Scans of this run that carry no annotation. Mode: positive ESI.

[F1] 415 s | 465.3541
93.065 8
118.091 8
133.083 37
134.085 7
158.966 11
177.110 33
178.114 16
184.862 8
195.124 16
201.155 9
214.920 7
221.136 16
222.969 7
236.134 8
265.161 7
275.055 8
283.079 7
283.172 100
284.176 13
285.177 7
309.212 9
315.285 18
316.300 9
337.101 10
347.218 8
377.202 8
377.334 8
378.315 7
394.118 8
403.163 6
421.358 5
431.320 9
450.772 8
455.996 7

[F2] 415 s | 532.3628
116.953 76
117.071 76
133.079 66
168.098 83
177.112 66
183.104 69
184.114 69
189.166 86
191.178 90
201.146 72
233.073 62
233.152 97
275.147 69
284.707 76
293.207 69
309.223 66
382.849 66
412.116 76
413.255 76
436.231 100
451.308 83
452.323 66
480.482 79
487.923 69
511.508 72
517.085 83
528.153 66
528.838 79
529.424 72

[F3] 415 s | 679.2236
337.102 60
338.107 12
365.134 100
366.135 32
367.141 4
677.482 11

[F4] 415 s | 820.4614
103.054 13
105.069 65
111.037 10
121.061 14
131.079 12
133.081 20
173.110 10
179.117 12
199.093 10
210.103 11
223.144 10
225.125 18
227.156 12
243.222 12
251.142 57
252.145 11
281.199 11
330.190 10
337.112 11
423.204 11
475.262 12
479.291 12
495.922 15
502.073 10
569.437 16
595.336 22
641.271 14
642.434 13
699.408 19
700.411 15
739.453 12
757.495 11
772.490 11
803.476 44
804.477 19
818.622 100

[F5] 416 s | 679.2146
337.103 60
338.104 16
365.134 100
366.134 19
367.136 6
677.480 12

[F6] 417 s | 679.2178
337.102 57
338.108 5
339.116 4
365.134 100
366.139 18
367.146 9

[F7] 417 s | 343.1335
105.032 51
106.034 23
135.042 6
162.860 5
163.074 100
164.079 10
208.008 6
217.159 6
273.080 7
301.987 6
307.261 7
309.118 7
340.214 7
341.265 12

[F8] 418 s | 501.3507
105.031 50
163.071 28
167.092 27
177.092 59
207.968 24
223.973 27
224.986 26
240.983 30
241.984 30
261.111 26
277.007 28
281.241 50
282.254 27
308.213 32
311.236 31
331.206 30
348.093 36
365.129 40
374.461 31
379.160 30
380.155 42
384.235 28
397.176 51
399.167 32
402.487 35
410.242 32
415.180 100
416.180 33
420.190 45
433.191 36
443.319 30
451.203 26
456.199 28
462.058 26
481.136 26
481.406 37

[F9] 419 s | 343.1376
105.032 59
163.073 100
164.077 13
165.077 6
195.002 6
199.040 6
216.892 5
225.019 7
240.237 6
282.909 5
341.095 5
341.264 5

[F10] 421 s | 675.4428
337.104 43
365.134 100
366.135 7
672.527 6

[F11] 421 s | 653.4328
337.103 100
338.104 29
365.132 6

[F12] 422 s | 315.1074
105.032 26
149.058 100
150.062 15
151.062 15
177.090 7
202.884 8
233.040 7
260.052 8
313.161 5

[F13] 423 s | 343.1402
105.033 22
106.033 8
163.073 100
164.078 16
341.268 7

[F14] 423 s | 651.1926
337.104 100
338.107 35
339.109 5
365.126 4
647.451 4
648.481 12
648.612 4

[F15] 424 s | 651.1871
306.735 4
337.103 100
338.108 27
339.116 9
365.129 6
483.360 6
647.465 6
648.470 10
649.415 5
649.459 5

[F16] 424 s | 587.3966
131.068 25
133.086 55
144.067 25
177.111 47
189.111 31
200.113 25
241.248 24
291.208 30
300.048 24
315.082 26
339.716 26
395.359 26
417.079 25
421.109 27
430.256 24
432.015 25
436.057 27
499.360 27
517.325 25
541.181 27
556.899 27
568.429 25
578.910 100
579.406 71
579.914 27
581.894 71
582.383 29
584.468 41
585.489 25

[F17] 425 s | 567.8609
107.043 8
133.084 20
135.095 9
177.106 9
197.223 9
217.106 8
228.005 10
229.081 10
285.271 9
323.301 10
337.101 19
349.775 18
365.134 17
367.138 13
377.217 10
419.222 9
436.792 9
458.788 8
461.272 9
479.232 10
528.011 13
551.002 9
551.544 12
553.371 8
555.909 10
556.896 32
557.392 17
558.412 11
560.875 9
565.291 10
565.412 98
565.908 100

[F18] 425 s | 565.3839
117.091 17
133.083 28
146.088 20
155.077 15
177.116 15
225.974 15
256.155 16
265.161 15
294.089 18
296.186 15
306.752 16
314.045 17
317.695 19
329.302 17
331.162 17
353.223 15
371.811 20
391.077 17
457.341 16
459.314 19
512.858 18
514.178 15
523.243 20
524.162 17
541.884 15
544.386 18
545.180 15
556.896 100
557.394 58
557.900 15
558.391 18
559.370 33
559.411 15
559.866 16
560.249 15
562.345 17

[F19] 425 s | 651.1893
337.103 100
338.103 14
339.113 4
365.135 5
647.467 8
648.471 15
649.479 8

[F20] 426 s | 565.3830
133.084 53
157.088 19
177.109 19
225.102 31
232.173 21
240.110 18
251.122 19
295.689 25
298.164 18
311.089 22
337.079 19
337.104 20
359.065 19
365.137 32
381.104 18
395.256 18
399.266 18
418.290 20
428.258 23
431.312 19
443.085 19
463.122 18
469.347 24
524.035 19
535.907 20
551.311 25
555.904 19
556.897 100
557.395 42
557.901 40
558.410 19
560.865 23

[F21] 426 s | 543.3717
102.065 19
105.067 13
133.084 21
167.104 14
200.096 13
218.100 17
219.091 15
285.270 13
289.164 17
327.761 15
333.188 15
353.312 17
375.867 15
377.219 16
405.748 15
419.226 15
437.245 13
439.747 17
463.253 16
472.134 13
472.747 13
498.489 21
508.496 15
510.000 22
510.479 13
515.360 15
523.424 20
532.461 15
534.881 92
535.381 100
535.886 33
537.359 19
537.866 30
538.732 18

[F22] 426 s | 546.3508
133.084 19
144.075 9
177.115 20
199.124 11
217.109 9
233.081 8
241.983 8
243.146 8
266.176 8
297.224 10
308.220 9
337.102 32
349.775 10
386.225 10
415.805 8
428.271 15
436.761 10
439.746 9
463.165 9
481.271 9
511.351 9
526.295 8
534.875 53
535.309 12
535.381 25
535.891 11
537.364 23
537.858 14
543.392 41
543.898 100
544.396 24

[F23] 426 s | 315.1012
105.032 29
105.055 6
106.033 6
149.057 100
150.062 17
175.145 6
177.085 7
211.845 6
252.114 7
277.216 7
313.161 11
313.281 4

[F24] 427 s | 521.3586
102.067 11
127.151 12
133.901 10
141.163 9
177.111 24
182.088 11
184.152 10
219.798 11
239.153 9
265.155 10
267.108 11
285.282 9
287.289 9
315.163 12
317.701 15
329.307 13
333.225 9
337.236 10
339.247 10
349.775 10
350.776 10
406.237 10
414.756 14
415.270 9
419.240 12
424.768 11
502.332 11
512.869 100
513.372 72
513.882 26
515.348 78
515.848 24
516.350 14

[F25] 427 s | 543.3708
102.065 24
109.098 17
133.063 18
133.086 24
144.077 24
187.145 16
227.129 24
229.087 21
242.225 16
306.738 20
349.775 21
355.273 19
407.901 20
409.811 16
443.173 19
479.310 27
480.983 20
489.968 20
510.001 20
519.000 17
520.736 24
521.512 17
533.916 26
534.886 100
535.387 46
535.876 20
536.389 17
537.352 20
537.838 34
537.885 20
538.359 27
539.065 18
540.307 24
540.441 24
540.931 19
541.398 18

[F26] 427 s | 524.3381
133.085 19
137.060 13
144.084 17
177.109 12
210.124 13
220.095 13
254.133 15
308.216 13
333.179 18
334.180 13
377.212 22
406.248 26
417.244 21
428.258 13
468.840 14
469.326 12
498.991 13
501.325 13
507.514 13
512.868 55
513.370 81
513.874 30
514.365 16
515.348 48
515.847 50
521.212 34
521.385 97
521.884 100
522.214 25
522.383 59
522.596 16

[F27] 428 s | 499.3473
125.129 8
133.081 8
177.091 16
221.144 13
240.156 7
254.137 7
276.162 11
285.282 13
287.175 8
297.704 8
309.184 7
328.700 7
329.301 11
349.769 11
352.218 8
377.216 10
384.726 8
387.198 7
392.746 24
395.218 11
395.731 7
413.328 7
479.387 7
490.856 100
491.357 83
491.864 26
492.357 12
493.334 50
493.838 35
494.342 12
496.848 7
497.436 8

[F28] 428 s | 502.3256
133.082 29
177.107 14
195.118 11
252.168 11
261.115 11
333.187 14
340.705 11
374.223 11
384.233 13
384.746 12
392.741 15
393.243 16
394.241 11
395.157 11
395.225 11
395.730 20
401.749 11
412.278 12
453.740 12
490.856 58
491.362 45
491.443 11
491.859 22
492.364 15
493.334 65
493.831 50
494.342 11
499.371 100
499.680 10
499.874 82
500.371 25

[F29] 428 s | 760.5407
91.053 37
121.061 37
133.081 39
177.112 57
179.003 35
191.184 41
220.122 48
325.195 39
337.108 54
353.212 41
361.242 39
365.134 59
367.147 46
398.250 37
462.105 52
462.990 48
465.337 54
487.335 39
530.334 35
541.264 39
547.325 100
548.332 33
550.321 37
592.212 37
669.898 46
679.887 35
690.718 37
696.347 39
743.550 31
744.547 28
756.557 31

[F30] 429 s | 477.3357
113.132 5
117.090 4
133.087 6
166.085 4
168.118 4
177.110 6
232.127 5
243.145 4
300.193 4
318.213 5
333.186 5
349.767 5
352.248 7
362.218 7
362.725 5
370.728 15
371.788 7
394.805 4
459.284 4
460.325 6
461.350 6
466.041 5
468.842 100
469.348 45
469.845 12
470.341 6
470.859 4
471.322 52
471.822 38
472.326 9
474.824 7
475.084 4

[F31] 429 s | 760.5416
121.098 22
133.092 60
166.121 31
189.040 25
207.097 26
219.108 21
265.161 21
316.223 27
327.180 21
353.223 24
365.137 34
405.147 24
428.238 27
437.279 25
444.111 24
446.271 25
459.279 16
469.136 27
481.018 25
547.330 100
548.334 47
565.366 27
589.906 24
615.436 21
637.340 22
743.523 15
757.374 21

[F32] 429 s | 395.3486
91.052 29
97.099 29
105.069 58
106.074 25
107.086 25
125.130 38
130.078 25
131.086 31
133.099 65
134.106 26
140.067 25
141.069 30
142.074 30
145.098 100
147.116 26
148.123 25
149.137 25
157.100 81
159.114 34
160.116 25
161.155 26
172.122 27
173.130 29
177.092 45
199.152 27
200.146 26
200.884 35
201.159 60
209.113 27
255.208 30
261.256 40
268.093 26
283.239 26
287.270 67
289.283 32
301.289 48

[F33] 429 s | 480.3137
133.086 20
144.077 9
177.113 23
221.135 10
243.147 9
249.121 9
254.142 9
285.273 11
308.230 9
320.173 17
327.752 10
329.304 14
352.252 14
362.225 9
363.221 9
370.741 14
371.233 9
457.288 9
459.326 9
460.333 19
468.840 37
469.344 49
469.848 22
470.341 9
471.321 100
471.824 30
472.318 9
477.356 37
477.862 54
478.223 9
478.356 13

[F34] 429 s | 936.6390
125.103 45
155.013 39
171.101 49
171.122 49
179.125 43
213.198 100
226.938 39
241.190 43
243.151 39
295.181 41
303.148 43
312.177 45
323.930 45
337.093 43
365.129 37
380.836 53
594.944 51
682.061 37
731.264 43
807.029 41
877.511 41
919.672 47
920.674 43
920.790 47
932.932 37
934.931 39

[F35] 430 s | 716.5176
133.083 20
177.111 27
197.021 16
197.229 23
215.048 16
227.123 17
236.984 20
265.162 12
286.175 17
309.188 15
310.220 15
327.198 15
337.099 31
377.188 15
399.226 18
423.245 15
446.809 18
447.099 15
459.271 17
485.283 15
503.303 100
504.310 43
505.325 15
552.347 19
611.364 15
680.489 16
699.526 12
700.528 18
714.525 24

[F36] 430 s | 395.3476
91.048 22
105.069 36
106.070 22
107.083 38
117.069 33
128.056 22
131.083 23
133.103 26
134.106 21
135.116 21
137.130 21
138.135 26
139.059 26
141.156 21
145.099 99
147.115 56
151.146 31
157.094 34
159.115 100
161.129 23
171.117 21
173.126 43
185.130 32
195.120 35
199.149 35
199.208 23
255.211 93
269.218 34
275.270 32
289.285 32
301.281 34
313.298 30
321.099 24
335.180 23
377.331 28
391.191 23

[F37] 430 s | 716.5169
101.056 12
105.035 14
115.108 13
121.096 12
121.111 17
131.070 13
133.083 18
150.058 15
215.010 11
221.139 24
231.192 12
265.155 11
266.160 11
289.240 12
290.239 13
309.188 11
327.227 10
337.102 28
353.073 13
353.223 16
355.292 11
377.186 14
377.225 17
389.212 12
415.826 11
420.195 11
485.152 11
503.302 100
504.300 33
553.427 16
587.403 11
671.999 11
683.121 14
683.427 12
699.533 21
712.939 11

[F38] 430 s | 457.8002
102.063 8
119.074 8
133.085 22
155.107 8
155.181 8
177.108 16
210.115 8
243.135 7
254.143 8
265.158 8
274.168 8
325.282 22
340.205 25
349.217 8
349.710 8
351.196 16
351.698 7
385.256 8
399.123 7
446.828 55
447.330 47
448.268 7
448.335 9
449.309 100
449.810 56
450.308 20
451.310 8
455.347 33
455.842 22
456.182 8

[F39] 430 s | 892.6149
120.078 38
133.083 65
145.097 37
161.112 37
168.090 38
175.130 42
177.110 73
265.170 40
272.913 40
293.697 50
305.062 38
305.173 42
307.261 40
338.102 40
365.145 40
373.892 40
437.048 38
482.812 40
493.283 56
529.321 48
551.782 40
552.263 44
641.351 40
652.893 50
695.743 37
704.259 37
738.464 40
873.652 37
875.632 100
876.625 33
889.596 38

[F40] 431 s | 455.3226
97.101 6
111.043 8
124.080 7
163.081 8
177.106 16
211.122 7
221.138 12
243.145 9
285.261 7
305.743 6
325.291 16
333.253 7
340.209 12
348.722 10
349.228 6
350.271 7
351.194 6
352.207 8
397.239 9
405.263 8
429.275 10
434.056 7
436.370 10
438.314 7
438.813 7
438.847 9
446.828 100
447.329 34
447.828 12
448.328 12
448.883 6
449.254 6
449.307 23
449.809 28
450.306 10
452.300 12

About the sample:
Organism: Homo sapiens
MS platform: maXis
Material: skin swab
Project: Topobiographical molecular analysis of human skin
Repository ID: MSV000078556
